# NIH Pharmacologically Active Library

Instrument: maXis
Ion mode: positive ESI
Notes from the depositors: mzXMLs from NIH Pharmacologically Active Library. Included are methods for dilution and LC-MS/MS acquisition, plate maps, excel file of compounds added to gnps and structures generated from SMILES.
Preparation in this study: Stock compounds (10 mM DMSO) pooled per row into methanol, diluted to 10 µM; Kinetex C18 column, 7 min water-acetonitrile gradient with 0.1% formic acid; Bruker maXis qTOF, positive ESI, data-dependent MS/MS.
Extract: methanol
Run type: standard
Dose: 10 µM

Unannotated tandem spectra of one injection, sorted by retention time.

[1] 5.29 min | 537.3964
strong (>30%): 95.011 537.393
medium (5-30%): 63.935 111.979 134.982 216.002 238.781 259.159 262.986 263.173 268.971 293.079 299.929 314.140 329.146 339.975 340.985 343.021 358.120 358.154 363.895 369.214 386.476 453.936 474.675 533.773

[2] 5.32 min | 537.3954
strong (>30%): 537.393
medium (5-30%): 129.990 145.015 149.060 211.900 222.907 228.117 295.225 308.130 325.135 334.202 343.139 344.149 348.910 355.064 362.862 375.910 378.089 412.379 419.254 427.490 431.909 432.757 445.982 451.475 464.758 534.789 535.342

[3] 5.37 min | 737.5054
strong (>30%): 737.500
medium (5-30%): 158.966 225.871 320.907 324.138 335.134 432.782 537.403 584.821
weak (<5%): 223.118 270.013 307.976 346.161 429.265 437.194 450.917 455.701 492.836 498.899 525.309 530.256 532.766 565.154 624.741 658.460 681.778 724.496 735.508

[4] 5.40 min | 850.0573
strong (>30%): 437.191 438.190 808.003
medium (5-30%): 121.901 163.037 175.032 175.986 183.826 255.004 307.931 346.976 378.132 434.519 438.261 486.565 492.090 528.837 537.387 552.947 558.244 563.972 582.845 607.799 635.970 646.645 656.006 675.966 727.097

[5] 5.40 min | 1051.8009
strong (>30%): 537.392 538.396 539.396
medium (5-30%): 129.053 226.958 251.201 266.103 269.085 369.195 387.168 388.901 437.207 441.822 453.915 490.048 535.863 540.387 540.674 586.912 589.963 617.771 618.944 741.313 868.649 873.642 925.985 943.971 944.965

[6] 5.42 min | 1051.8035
strong (>30%): 537.393 538.398
medium (5-30%): 331.269 370.933 379.376 410.341 435.075 437.173 437.216 482.849 488.829 506.388 508.145 516.777 537.186 537.606 539.400 540.405 555.886 573.017 735.095 766.082 830.795 859.972 862.606 894.253 943.941 944.019

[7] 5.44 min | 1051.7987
strong (>30%): 537.390 538.397
medium (5-30%): 129.050 146.004 301.161 342.258 369.195 386.256 417.036 437.200 438.210 484.394 507.503 512.312 535.153 537.073 539.390 542.253 609.468 641.034 655.807 696.187 751.056 758.240 781.867 796.797 837.698 922.033

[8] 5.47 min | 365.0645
strong (>30%): 202.112 350.044 351.044
medium (5-30%): 98.974 119.013 159.091 162.133 170.963 178.940 203.028 215.102 221.066 228.008 245.149 257.003 260.037 277.059 278.059 280.030 291.069 293.030 305.083 315.323 322.041 334.132 336.027 348.832 352.050

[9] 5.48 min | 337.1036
strong (>30%): 141.930 322.046 323.051
medium (5-30%): 112.994 121.033 122.055 135.054 140.995 154.016 165.071 204.938 210.085 216.992 245.043 248.050 274.905 294.042 294.108 304.966 305.025 308.032 317.177 319.073 321.039 324.048 335.338
weak (<5%): 322.117 323.909

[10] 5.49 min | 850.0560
strong (>30%): 437.191
medium (5-30%): 131.956 182.023 195.037 211.177 236.961 255.961 276.094 292.860 293.068 337.103 338.106 410.849 435.178 437.066 437.336 438.201 439.199 453.037 534.849 537.394 543.932 583.964 635.979 676.012 708.074 722.056 807.993

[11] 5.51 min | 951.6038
strong (>30%): 437.192 537.393
medium (5-30%): 135.084 198.763 239.009 242.998 276.111 287.304 312.991 317.245 323.145 396.914 409.076 421.188 436.412 437.239 438.194 439.205 538.387 539.372 539.425 562.772 563.239 603.376 685.098 695.840 730.181 774.328

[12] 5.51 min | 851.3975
strong (>30%): 186.978 437.190 437.307 520.961 751.705 807.996
medium (5-30%): 237.028 241.062 245.941 303.105 305.000 323.171 337.103 337.232 414.139 415.002 429.047 438.199 445.898 475.169 487.786 543.199 564.969 744.177 783.270 803.446 809.007 848.181

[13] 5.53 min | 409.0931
strong (>30%): 306.049 308.054 320.062 334.052 350.043 351.043 352.057 365.063
medium (5-30%): 147.079 154.123 159.044 187.117 203.142 234.156 302.049 305.045 321.059 322.073 322.098 324.159 333.114 335.047 336.885 339.043 349.971 366.069 377.062 380.084

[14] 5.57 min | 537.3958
strong (>30%): 537.392
medium (5-30%): 154.001 154.974 155.088 157.047 160.985 207.132 230.108 264.880 273.076 288.970 299.037 305.950 321.927 328.899 336.859 341.926 347.959 354.138 368.801 393.831 410.841 415.189 429.298 445.166 447.200 454.924 535.314

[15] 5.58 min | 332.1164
strong (>30%): 154.015 277.059
medium (5-30%): 91.054 99.010 114.014 116.944 117.050 123.046 128.010 141.918 143.013 156.017 156.038 157.022 161.101 167.025 168.028 169.022 170.075 195.065 211.023 218.031 231.039 242.089 242.129 276.058 278.038 286.104

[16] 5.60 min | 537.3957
strong (>30%): 537.390
medium (5-30%): 163.032 168.976 172.092 185.108 187.997 192.939 203.888 215.906 217.987 223.163 228.183 234.867 255.226 255.993 256.139 267.091 274.951 277.939 302.146 335.378 353.064 385.224 422.934 435.191 478.102 494.738 505.572

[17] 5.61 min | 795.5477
strong (>30%): 795.540
medium (5-30%): 110.016 278.075 280.187 283.897 298.910 301.911 368.709 374.957 390.241 423.172 437.195 452.842 453.253 457.943 488.912 501.927 537.333 537.391 538.404 540.419 586.912 642.430 664.080 669.543 689.351 714.465 793.520

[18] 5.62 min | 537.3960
strong (>30%): 537.391
medium (5-30%): 60.946 95.007 101.077 129.984 181.897 207.958 209.065 209.949 279.218 302.998 313.199 317.192 338.176 341.927 352.907 369.219 373.067 381.899 394.001 395.476 404.788 417.956 423.168 432.107 516.917 523.126 534.306

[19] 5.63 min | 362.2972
strong (>30%): 102.092 123.118 202.071 283.263
medium (5-30%): 99.866 103.096 124.120 133.065 140.136 159.997 177.084 185.099 250.139 272.120 277.041 278.072 278.148 283.190 283.227 284.179 284.249 287.166 293.068 302.191 327.256 340.323 341.228 341.323

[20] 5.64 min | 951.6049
strong (>30%): 437.192 438.195 537.389 538.397
medium (5-30%): 128.956 188.850 235.978 249.023 258.861 264.184 277.071 277.956 321.071 342.140 371.861 413.099 435.166 439.193 533.194 536.655 539.410 540.406 542.448 544.824 759.638 780.499 827.705 848.987

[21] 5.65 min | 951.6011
strong (>30%): 437.193 537.391
medium (5-30%): 158.964 269.193 278.195 317.099 325.860 328.409 373.440 380.749 405.168 418.436 433.702 435.191 438.192 438.320 439.213 493.818 538.095 538.390 538.981 539.397 578.810 582.911 613.697 626.583 690.077 825.908

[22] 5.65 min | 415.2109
strong (>30%): 105.068 133.065
medium (5-30%): 81.095 91.961 95.050 95.081 102.092 120.082 133.125 134.065 135.064 181.071 182.090 202.112 231.136 236.122 240.988 251.731 254.857 271.228 283.258 292.169 305.164 313.216 322.381 340.328 344.209 413.301

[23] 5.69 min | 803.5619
strong (>30%): 537.392 538.392
medium (5-30%): 289.155 290.184 326.662 388.850 538.295 539.399 540.399 655.680
weak (<5%): 123.115 360.391 367.346 369.205 392.075 400.849 414.824 441.868 473.795 483.772 497.092 502.083 507.736 537.474 537.532 569.164 629.072 689.544

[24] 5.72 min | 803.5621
strong (>30%): 537.395 538.399
medium (5-30%): 56.033 272.951 289.151 358.854 359.190 365.125 368.717 380.826 397.215 439.519 442.286 445.948 494.879 523.973 529.582 535.471 537.463 538.316 539.386 539.398 539.494 540.391 567.090 580.679 690.935 739.136

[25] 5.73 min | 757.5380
strong (>30%): 537.396
medium (5-30%): 141.982 143.066 180.207 219.120 222.907 239.132 241.062 243.140 249.173 260.011 349.174 385.177 389.074 407.817 419.956 428.824 445.049 455.204 483.373 504.937 538.016 538.390 539.396 539.403 539.422 541.771 604.853

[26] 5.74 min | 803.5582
strong (>30%): 537.394 538.395
medium (5-30%): 118.937 256.879 289.156 299.006 343.131 360.757 380.023 385.166 420.172 431.206 444.948 465.217 475.329 486.806 527.048 535.415 537.047 538.847 539.394 558.079 576.151 577.159 588.750 607.740 613.149 758.300

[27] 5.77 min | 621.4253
strong (>30%): 126.974 238.139 240.959 241.975 242.954 267.081 292.084 296.962 300.881 308.867 338.209 342.847 344.899 347.169 348.093 360.051 407.186 410.167 411.156 423.168 438.206 474.956 537.380 574.943 577.330 579.687 586.073 593.163

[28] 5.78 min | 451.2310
strong (>30%): 451.227
medium (5-30%): 114.089 128.134 186.130 199.915 232.002 232.979 244.029 244.178 252.274 335.243 338.879 341.353 343.028 360.213 361.658 370.129 383.141 388.862 400.993 405.148 414.050 439.361 448.533
weak (<5%): 241.075 333.867

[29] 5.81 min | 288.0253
strong (>30%): 198.037 233.006
medium (5-30%): 154.062 171.026 197.031 199.041 200.029 201.033 202.035 203.027 234.009 235.002 236.007
weak (<5%): 105.887 113.151 127.053 132.004 146.057 160.112 166.063 171.182 173.117 183.190 190.030 214.035 231.997 232.060 256.127

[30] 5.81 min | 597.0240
strong (>30%): 310.004 311.009 312.004
medium (5-30%): 115.086 133.067 198.970 228.012 229.014 246.007 249.978 252.046 258.172 301.147 303.147 309.161 313.009 317.997 321.924 325.989 326.015 328.020 329.016 336.195 361.953 427.774 434.809 554.853 595.263

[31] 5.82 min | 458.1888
strong (>30%): 131.084 157.103 276.061 278.071 279.077 280.070 292.089 294.066 398.129 422.160 440.198
medium (5-30%): 105.070 107.084 142.076 171.096 176.144 224.089 277.067 304.087 308.993 337.071 345.987 380.345 391.980 399.130 438.394 440.157 441.190

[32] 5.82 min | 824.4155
strong (>30%): 537.392 538.394
medium (5-30%): 369.198 539.395
weak (<5%): 71.992 189.027 237.141 271.979 272.856 286.711 320.286 357.167 357.882 407.182 408.182 418.086 427.408 441.684 446.389 452.935 459.900 484.021 486.125 535.503 537.319 538.242 541.412 740.836

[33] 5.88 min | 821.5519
strong (>30%): 537.393 538.395
medium (5-30%): 539.392
weak (<5%): 111.945 165.061 171.062 198.965 243.134 255.942 303.098 324.181 340.702 365.917 411.898 437.194 449.296 479.661 520.575 535.987 536.895 537.042 537.292 537.509 537.560 538.316 538.470 540.394 548.197

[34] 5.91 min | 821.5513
strong (>30%): 537.394 538.395
medium (5-30%): 340.313 369.211 505.509 539.390 540.387 542.096
weak (<5%): 200.109 262.708 267.039 292.922 328.265 358.881 372.153 385.166 404.824 430.099 437.290 438.681 438.873 451.040 455.922 457.526 536.332 537.107 541.503 656.669

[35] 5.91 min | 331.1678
strong (>30%): 109.064 121.067 149.094 187.016 219.038 220.047
medium (5-30%): 91.053 93.037 104.945 104.963 121.100 127.014 133.093 145.896 151.032 160.077 181.135 199.013 205.021 206.901 208.004 209.111 224.151 240.272 259.066 275.096 312.287 316.133

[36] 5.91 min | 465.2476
strong (>30%): 465.244
medium (5-30%): 137.132 147.079 174.942 179.923 215.114 225.877 236.110 237.126 250.173 250.992 251.112 275.083 285.977 295.031 302.970 314.108 317.099 326.910 344.375 359.054 365.152 366.267 373.094 385.164 402.880 407.752 448.229

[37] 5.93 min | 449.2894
strong (>30%): 83.082 96.938 129.990 132.082 132.939 133.063 134.091 140.964 162.085 188.074 196.954 223.047 236.988 241.749 257.109 259.085 305.205 310.850 337.693 373.113 382.164 387.148 398.863 418.187 433.490 444.360 447.273
medium (5-30%): 335.061

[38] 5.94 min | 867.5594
strong (>30%): 326.906 537.392 538.396
medium (5-30%): 207.138 220.930 237.782 255.159 268.100 283.947 293.027 309.087 310.208 348.992 351.135 355.225 402.053 416.215 421.740 497.269 518.511 539.402 540.151 540.414 555.092 556.119 568.214 605.309 709.372

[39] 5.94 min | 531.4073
strong (>30%): 102.980 105.000 130.927 133.035 144.962 150.966 170.088 202.113 234.995 239.153 242.179 316.975 341.231 370.875 428.115 433.942
medium (5-30%): 113.134 115.024 171.005 206.978 216.983 233.995 235.899 282.089 387.184 403.263 419.177 461.164

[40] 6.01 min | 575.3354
strong (>30%): 299.160
medium (5-30%): 118.030 137.940 149.016 200.033 222.132 235.166 241.106 242.960 259.064 259.155 277.084 277.177 278.181 278.773 279.082 283.207 299.123 300.201 301.126 303.140 315.155 317.170 320.083 385.087 416.431 485.323 511.294

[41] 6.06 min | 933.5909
strong (>30%): 419.189 420.192
medium (5-30%): 177.028 266.181 270.966 339.161 373.179 395.080 419.055 419.234 421.188 421.217 421.263 421.343 423.098 423.196 423.225 498.175 537.388 538.414 539.404 560.752 588.479 616.352 643.000 679.805 771.704 860.840

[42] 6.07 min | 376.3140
strong (>30%): 102.091 302.187 311.291
medium (5-30%): 113.989 121.105 123.089 123.120 140.917 143.073 154.919 158.971 172.952 174.132 183.999 202.108 212.901 221.883 257.185 262.015 264.272 268.165 311.043 312.301 313.206 324.206 347.162 368.354 369.340

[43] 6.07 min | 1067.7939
strong (>30%): 313.178 553.381 554.384
medium (5-30%): 146.120 175.986 224.927 263.200 280.914 291.099 314.191 321.881 381.180 406.423 465.217 504.816 537.390 538.397 555.389 556.366 581.111 588.808 608.334 609.773 686.281 712.615 806.835 895.645 1065.483

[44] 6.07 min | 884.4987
strong (>30%): 537.390 538.400
medium (5-30%): 180.945 251.996 261.117 305.804 334.413 366.134 371.154 372.181 379.073 405.172 408.175 436.217 449.338 481.009 514.964 537.521 539.014 540.387 550.399 554.352 600.364 642.087 749.230 797.511 837.623 881.587

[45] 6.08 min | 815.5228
strong (>30%): 537.393 815.516
medium (5-30%): 138.984 155.070 158.961 169.087 199.091 243.117 283.130 301.196 301.337 347.911 364.928 368.193 416.744 422.505 427.070 493.124 538.362 538.399 539.351 549.414 565.301 584.566 598.629 675.996 732.452 797.303

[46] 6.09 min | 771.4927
strong (>30%): 771.489
medium (5-30%): 47.909 214.111 230.120 246.098 261.033 291.228 329.846 341.864 372.038 379.786 443.472 449.232 453.834 475.564 507.265 523.281 532.840 537.390 538.392 540.396 565.300 603.176 650.837 673.732 687.392 699.394 705.519

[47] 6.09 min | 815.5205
strong (>30%): 537.391 815.514
medium (5-30%): 103.861 193.080 270.854 271.159 299.195 304.149 305.209 306.176 361.185 415.887 420.229 461.951 480.272 526.057 537.545 538.398 539.397 540.702 567.313 639.765 707.434 708.689 715.242 727.457 757.473 782.585

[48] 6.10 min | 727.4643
strong (>30%): 727.456
medium (5-30%): 131.991 155.067 171.062 171.091 186.005 202.119 213.144 226.865 243.116 259.104 276.114 307.257 350.094 375.189 385.177 435.237 436.778 447.862 451.463 452.220 494.946 495.114 537.421 539.402 641.354 686.410 724.931

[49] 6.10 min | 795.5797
strong (>30%): 537.394 538.397 539.396 727.449
medium (5-30%): 133.088 236.003 267.126 277.114 278.202 279.224 282.109 292.227 302.060 326.892 338.875 379.154 438.848 441.324 442.785 444.147 450.283 551.072 573.631 600.256 616.332 688.651 757.988 793.503

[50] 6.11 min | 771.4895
strong (>30%): 771.490
medium (5-30%): 84.072 111.035 232.090 255.188 276.922 302.932 331.170 344.094 346.224 366.835 385.158 404.832 419.222 434.477 454.848 476.663 479.923 503.868 523.258 525.131 528.255 529.157 537.405 581.869 635.036 696.965 727.548

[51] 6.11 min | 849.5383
strong (>30%): 537.392 538.400
medium (5-30%): 335.124 336.134 539.385
weak (<5%): 102.090 121.103 202.116 228.003 236.961 248.178 331.051 334.151 359.292 369.196 395.226 402.057 445.805 487.162 498.495 530.527 535.968 540.394 560.795 563.565 584.729 591.985 808.004
